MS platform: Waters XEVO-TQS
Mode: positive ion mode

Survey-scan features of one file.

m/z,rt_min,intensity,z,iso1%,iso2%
335.268,0.25,1.3e7,-,-,-
612.313,0.30,1.4e7,-,-,-
335.140,0.30,1.4e7,-,-,-
401.843,0.37,1.2e7,-,-,-
760.811,0.39,1.3e7,-,-,-
402.611,0.39,1.3e7,-,-,-
760.747,0.42,1.3e7,-,-,-
91.287,0.42,1.2e7,-,-,-
834.226,0.44,1.2e7,-,-,-
346.150,0.44,1.2e7,-,-,-
687.203,0.46,1.1e7,-,-,-
687.139,0.49,1.3e7,-,-,-
335.332,0.53,1.1e7,-,-,-
90.839,0.76,1.4e7,-,-,-
140.265,0.81,1.2e7,-,-,-
401.843,0.81,1.2e7,-,-,-
335.332,0.83,1.3e7,-,-,-
760.747,0.85,1.3e7,-,-,-
761.003,0.86,1.2e7,-,-,-
834.162,0.90,1.3e7,-,-,-
834.290,0.92,1.2e7,-,-,-
335.140,0.93,1.2e7,-,-,-
460.608,0.97,1.2e7,-,-,-
570.003,1.02,1.2e7,-,-,-
305.820,1.06,1.3e7,-,-,-
761.003,1.08,1.3e7,-,-,-
570.707,1.11,1.3e7,-,-,-
306.140,1.11,1.2e7,-,-,-
536.397,1.13,1.3e7,-,-,-
834.226,1.13,1.2e7,-,-,-
139.561,1.13,1.2e7,-,-,-
535.501,1.13,1.2e7,-,-,-
760.747,1.16,1.4e7,-,-,-
401.843,1.16,1.3e7,-,-,-
335.204,1.18,1.2e7,-,-,-
181.239,1.20,1.4e7,-,-,-
570.067,1.23,1.3e7,-,-,-
180.663,1.23,1.3e7,-,-,-
306.268,1.27,1.3e7,-,-,-
335.396,1.29,1.1e7,-,-,-
